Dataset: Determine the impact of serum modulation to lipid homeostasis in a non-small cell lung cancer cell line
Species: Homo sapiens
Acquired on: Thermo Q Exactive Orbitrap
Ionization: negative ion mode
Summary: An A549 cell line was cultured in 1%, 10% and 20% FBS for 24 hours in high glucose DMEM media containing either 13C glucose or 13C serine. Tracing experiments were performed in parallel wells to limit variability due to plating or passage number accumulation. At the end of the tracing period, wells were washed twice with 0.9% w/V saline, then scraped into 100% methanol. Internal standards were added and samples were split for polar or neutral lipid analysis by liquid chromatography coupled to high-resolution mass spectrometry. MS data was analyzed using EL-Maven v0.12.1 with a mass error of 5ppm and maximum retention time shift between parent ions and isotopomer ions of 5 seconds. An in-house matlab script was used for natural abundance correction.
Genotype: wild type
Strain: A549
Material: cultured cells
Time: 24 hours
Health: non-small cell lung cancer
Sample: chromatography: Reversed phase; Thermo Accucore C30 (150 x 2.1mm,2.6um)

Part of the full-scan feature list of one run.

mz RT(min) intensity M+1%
867.624 17.35 2.1e5 -
885.554 17.35 9.4e4 -
1117.224 17.35 7.9e4 -
1089.228 17.35 6.3e4 -
765.564 17.36 1.9e5 -
753.524 17.36 1.2e5 -
795.501 17.36 8.8e4 -
453.432 17.36 6.9e4 -
750.514 17.37 2.0e5 40
819.571 17.37 1.9e5 83
814.566 17.37 1.6e5 -
1025.214 17.37 7.5e4 -
741.556 17.37 7.4e4 -
769.159 17.37 6.0e4 -
705.145 17.37 5.0e4 -
827.598 17.38 2.1e5 41
831.533 17.38 1.9e5 -
743.563 17.38 1.1e5 50
868.628 17.38 8.7e4 80
703.601 17.38 7.4e4 -
666.143 17.38 7.3e4 -
952.244 17.38 7.3e4 -
553.124 17.38 7.1e4 -
559.115 17.38 6.6e4 -
973.209 17.38 6.5e4 -
825.191 17.38 6.1e4 -
693.569 17.39 2.4e5 47
745.571 17.39 1.5e5 48
918.555 17.39 1.5e5 -
861.550 17.39 1.3e5 68
691.562 17.39 1.3e5 52
877.531 17.39 1.0e5 -
939.667 17.39 9.6e4 54
757.185 17.39 7.6e4 -
809.178 17.39 7.5e4 -
700.592 17.39 7.3e4 -
455.411 17.39 7.2e4 -
832.551 17.39 6.6e4 -
695.575 17.40 2.8e5 46
856.587 17.40 2.3e5 -
701.596 17.40 9.0e4 -
1121.280 17.40 7.1e4 -
677.140 17.40 7.0e4 -
713.158 17.40 6.2e4 -
999.261 17.40 6.1e4 -
768.316 17.41 2.7e5 38
771.650 17.41 2.5e5 34
884.551 17.41 2.1e5 -
748.310 17.41 8.8e4 -
545.157 17.41 6.4e4 -
699.588 17.42 1.9e5 -
701.549 17.42 1.4e5 65
833.172 17.42 7.0e4 -
831.611 17.42 6.5e4 -
1045.216 17.42 6.2e4 -
794.170 17.42 6.0e4 -
837.585 17.43 1.1e5 -
859.196 17.43 7.8e4 -
877.222 17.43 6.6e4 -
897.186 17.43 6.1e4 -
690.512 17.44 1.9e5 -
829.558 17.44 1.7e5 62
833.572 17.44 1.5e5 -
826.548 17.44 1.4e5 -
836.289 17.44 1.1e5 -
919.559 17.44 9.4e4 -
696.532 17.44 9.1e4 -
1014.201 17.44 8.6e4 -
657.080 17.44 6.7e4 -
297.047 17.44 6.6e4 -
836.581 17.44 6.6e4 -
954.292 17.44 6.3e4 -
777.624 17.45 2.7e5 30
828.555 17.45 1.7e5 -
825.546 17.45 1.4e5 -
947.582 17.45 1.0e5 -
944.572 17.45 9.6e4 -
613.127 17.45 8.0e4 -
840.538 17.45 7.6e4 -
697.535 17.45 7.4e4 -
704.559 17.45 7.0e4 -
961.200 17.45 6.8e4 -
707.568 17.45 6.8e4 -
827.551 17.45 1.7e5 -
740.505 17.45 1.6e5 47
693.522 17.45 1.2e5 58
699.542 17.45 1.2e5 -
743.516 17.45 1.1e5 70
1100.258 17.45 9.0e4 -
1121.222 17.45 7.9e4 -
795.183 17.45 7.9e4 -
730.157 17.45 7.5e4 -
869.563 17.45 7.3e4 -
821.532 17.46 2.1e5 69
839.592 17.46 8.4e4 -
705.562 17.46 7.8e4 -
900.287 17.47 2.3e5 37
698.539 17.47 1.0e5 -
700.545 17.47 9.9e4 -
1077.222 17.47 9.8e4 -
751.124 17.47 8.3e4 -
885.167 17.47 7.1e4 -
889.626 17.47 6.5e4 -
902.598 17.48 1.2e5 -
777.282 17.49 1.1e5 -
817.578 17.49 1.1e5 -
868.312 17.49 9.8e4 -
659.516 17.51 1.1e5 -
701.520 17.51 9.3e4 -
913.532 17.51 5.7e4 -
802.302 17.52 1.3e5 -
722.548 17.52 1.1e5 -
837.521 17.52 8.9e4 -
727.565 17.53 2.0e5 -
834.572 17.53 1.8e5 72
723.551 17.53 1.1e5 -
604.530 17.53 9.9e4 -
570.139 17.53 7.5e4 -
1045.217 17.53 7.1e4 -
731.578 17.54 1.3e5 -
834.509 17.54 1.2e5 54
912.527 17.54 1.2e5 -
1057.267 17.54 9.3e4 -
850.632 17.54 8.1e4 -
545.098 17.54 7.8e4 -
795.182 17.54 7.3e4 -
770.537 17.55 2.6e5 -
729.571 17.55 1.9e5 -
726.561 17.55 1.5e5 -
915.537 17.55 1.1e5 61
1177.286 17.56 2.2e5 -
725.558 17.56 1.8e5 -
724.554 17.56 1.2e5 -
712.496 17.56 9.3e4 -
845.180 17.56 9.1e4 -
731.168 17.56 8.9e4 -
467.447 17.56 8.7e4 -
733.585 17.56 8.4e4 -
999.260 17.56 7.5e4 -
1065.253 17.57 1.1e5 -
721.544 17.57 1.0e5 -
858.184 17.57 7.5e4 -
875.191 17.57 6.6e4 -
776.279 17.58 2.8e5 -
728.568 17.58 1.5e5 -
732.501 17.58 1.2e5 -
804.301 17.58 1.1e5 113
951.243 17.58 9.0e4 -
815.169 17.58 9.0e4 -
939.205 17.58 8.2e4 -
721.094 17.58 8.0e4 -
897.185 17.58 7.4e4 -
825.191 17.58 7.3e4 -
879.183 17.58 7.0e4 -
766.301 17.59 1.4e5 -
888.567 17.59 1.1e5 -
909.194 17.59 8.3e4 -
559.114 17.59 6.9e4 -
872.562 17.60 1.2e5 -
778.275 17.60 1.2e5 -
941.553 17.60 1.0e5 -
224.028 17.61 1.3e5 -
883.597 17.61 9.0e4 -
803.202 17.61 8.4e4 -
973.208 17.61 7.1e4 -
949.227 17.61 7.0e4 -
453.431 17.61 6.4e4 -
825.643 17.62 1.2e5 -
1121.281 17.62 7.9e4 -
762.630 17.62 6.8e4 -
816.537 17.63 2.6e5 58
821.629 17.63 2.5e5 40
609.172 17.63 1.3e5 -
905.591 17.63 1.1e5 85
819.548 17.63 9.8e4 -
739.516 17.63 8.1e4 -
783.146 17.63 7.7e4 -
225.025 17.63 7.0e4 -
799.565 17.63 6.9e4 -
744.567 17.64 1.6e5 -
708.501 17.64 9.5e4 -
1109.231 17.64 9.4e4 -
588.150 17.64 9.0e4 -
769.555 17.64 8.9e4 -
903.585 17.64 8.7e4 -
856.519 17.64 7.3e4 -
766.545 17.65 1.8e5 -
843.557 17.65 1.3e5 -
757.186 17.65 1.1e5 -
745.164 17.65 1.1e5 -
859.527 17.65 9.3e4 -
827.648 17.65 8.6e4 -
743.204 17.66 1.6e5 -
794.547 17.66 1.5e5 -
383.353 17.66 9.9e4 -
877.223 17.66 8.5e4 -
909.605 17.66 8.4e4 -
282.280 17.67 1.4e5 -
507.121 17.67 6.4e4 -
860.611 17.68 2.1e5 -
842.554 17.68 1.8e5 -
813.582 17.68 1.3e5 -
811.574 17.68 1.2e5 -
656.162 17.68 6.5e4 -
1185.235 17.68 6.1e4 -
923.582 17.69 2.5e5 63
488.118 17.69 9.4e4 -
805.201 17.69 7.0e4 -
791.500 17.70 2.0e5 38
750.513 17.70 1.6e5 -
792.561 17.70 8.9e4 -
1193.278 17.70 8.7e4 -
795.182 17.70 8.1e4 -
1012.201 17.70 7.0e4 -
859.607 17.71 2.4e5 -
768.518 17.71 1.3e5 -
1177.249 17.71 1.2e5 -
312.172 17.71 7.0e4 -
1089.227 17.71 6.8e4 -
697.526 17.72 2.5e5 -
810.571 17.72 2.2e5 -
845.564 17.72 1.3e5 -
900.286 17.72 1.2e5 -
838.550 17.72 9.7e4 -
795.570 17.72 8.2e4 -
699.533 17.72 2.6e5 63
698.530 17.72 2.1e5 -
696.523 17.72 1.9e5 -
694.516 17.72 1.6e5 -
766.301 17.72 1.1e5 -
627.114 17.72 7.1e4 -
742.543 17.73 2.3e5 56
767.560 17.73 2.2e5 61
814.506 17.73 1.3e5 -
667.155 17.73 9.4e4 -
910.189 17.73 8.1e4 -
695.519 17.74 2.0e5 -
703.546 17.74 1.9e5 -
822.568 17.74 1.2e5 -
1057.267 17.74 9.3e4 -
885.212 17.74 8.2e4 -
756.485 17.75 8.3e4 -
938.543 17.75 7.7e4 -
617.138 17.76 1.3e5 -
794.170 17.76 6.4e4 -
507.101 17.77 8.4e4 -
1140.227 17.77 8.1e4 -
636.132 17.77 7.8e4 -
724.544 17.78 2.6e5 -
729.561 17.78 2.1e5 -
782.501 17.78 2.1e5 -
785.511 17.78 1.7e5 -
773.667 17.78 1.3e5 -
525.112 17.78 8.8e4 -
711.511 17.79 2.6e5 37
769.654 17.79 2.4e5 49
883.597 17.79 9.4e4 -
1077.223 17.79 7.0e4 -
722.538 17.80 2.5e5 -
848.325 17.80 1.3e5 -
771.573 17.80 1.1e5 -
731.568 17.80 9.7e4 -
809.511 17.81 2.5e5 49
581.141 17.81 1.4e5 -
740.560 17.82 1.6e5 -
953.547 17.82 1.3e5 -
1141.236 17.82 1.0e5 -
900.608 17.83 2.8e5 45
894.587 17.83 2.7e5 -
895.591 17.83 2.7e5 -
893.584 17.83 2.3e5 -
549.112 17.83 9.6e4 -
951.243 17.83 7.9e4 -
297.047 17.83 7.4e4 -
956.556 17.84 9.4e4 -
771.604 17.84 8.4e4 -
757.558 17.85 2.7e5 -
900.506 17.85 1.1e5 -
779.578 17.86 2.8e5 39
734.518 17.86 2.7e5 48
899.581 17.86 2.2e5 58
814.567 17.86 8.8e4 -
772.556 17.87 2.8e5 -
900.287 17.87 2.6e5 44
822.489 17.87 1.4e5 54
825.499 17.87 8.3e4 -
1193.278 17.87 7.4e4 -
803.298 17.88 2.4e5 -
763.529 17.88 2.3e5 -
725.527 17.88 1.7e5 46
700.536 17.88 1.1e5 -
623.128 17.88 9.5e4 -
694.516 17.88 8.1e4 -
238.095 17.88 6.5e4 -
776.279 17.89 2.5e5 32
944.168 17.89 7.7e4 -
864.585 17.90 6.2e4 -
789.545 17.92 1.7e5 -
846.176 17.92 1.3e5 -
910.189 17.92 1.2e5 -
627.115 17.92 1.2e5 -
1140.229 17.92 9.6e4 -
693.109 17.92 9.1e4 -
795.563 17.92 8.5e4 -
1109.232 17.92 8.3e4 -
860.588 17.93 2.4e5 53
893.649 17.93 2.1e5 -
887.630 17.93 1.8e5 64
895.656 17.93 1.5e5 -
751.124 17.93 1.0e5 -
782.162 17.93 9.5e4 -
889.636 17.94 2.2e5 69
779.599 17.94 2.1e5 -
815.138 17.94 1.2e5 -
844.596 17.94 9.1e4 -
1008.181 17.94 9.0e4 -
783.504 17.94 8.5e4 -
961.200 17.94 7.6e4 -
570.139 17.94 7.2e4 -
1136.209 17.95 1.0e5 -
885.212 17.95 6.9e4 -
771.573 17.96 2.5e5 -
880.606 17.96 2.4e5 -
1072.196 17.96 1.1e5 -
841.586 17.96 8.4e4 -
790.547 17.97 2.6e5 -
813.546 17.97 2.2e5 58
770.570 17.97 2.1e5 -
781.606 17.97 1.1e5 -
780.603 17.97 8.7e4 -
772.577 17.98 2.7e5 -
894.652 17.98 9.3e4 -
832.539 17.99 9.5e4 -
670.485 17.99 7.1e4 -
737.528 18.00 1.3e5 -
815.551 18.00 1.0e5 -
905.621 18.00 9.8e4 -
818.281 18.00 9.1e4 -
721.293 18.02 2.2e5 -
808.517 18.02 1.6e5 -
862.569 18.02 1.4e5 -
920.572 18.02 1.3e5 -
794.540 18.02 1.1e5 -
742.565 18.02 1.0e5 -
782.533 18.02 1.0e5 -
847.160 18.02 7.2e4 -
898.578 18.02 7.0e4 -
907.626 18.03 2.5e5 62
735.542 18.03 2.0e5 -
904.616 18.03 1.9e5 -
730.544 18.03 1.8e5 46
717.153 18.03 1.4e5 -
906.623 18.03 1.1e5 -
864.625 18.03 9.7e4 -
866.631 18.03 9.7e4 -
842.554 18.03 9.5e4 -
875.191 18.03 8.1e4 -
783.147 18.03 7.7e4 -
869.639 18.03 7.1e4 -
815.169 18.03 7.0e4 -
896.571 18.04 2.7e5 -
818.553 18.04 2.0e5 65
825.543 18.04 1.5e5 -
821.564 18.04 1.4e5 -
699.512 18.04 1.2e5 -
754.281 18.04 1.1e5 -
481.463 18.04 9.8e4 -
483.442 18.04 8.3e4 -
885.506 18.04 7.8e4 -
903.293 18.05 2.8e5 42
783.547 18.05 2.4e5 48
876.274 18.05 2.2e5 -
455.411 18.05 1.4e5 -
776.531 18.05 1.0e5 -
283.264 18.05 7.8e4 -
901.588 18.05 7.3e4 -
215.033 18.05 1.5e5 -
827.550 18.05 1.4e5 -
265.148 18.05 1.3e5 -
882.495 18.05 1.2e5 65
823.537 18.05 1.1e5 -
809.518 18.05 9.4e4 -
878.270 18.05 7.2e4 -
809.563 18.06 1.8e5 -
888.310 18.06 1.3e5 -
779.540 18.06 1.3e5 -
807.558 18.06 1.3e5 -
305.079 18.06 1.2e5 -
771.554 18.06 7.6e4 -
848.585 18.06 7.2e4 -
1000.284 18.07 9.5e4 -
807.489 18.07 8.5e4 -
253.086 18.07 7.9e4 -
719.132 18.07 7.0e4 -
840.523 18.08 2.4e5 54
786.535 18.08 2.2e5 58
887.580 18.08 2.2e5 51
804.477 18.08 1.7e5 48
1164.273 18.08 1.7e5 95
922.588 18.08 1.3e5 78
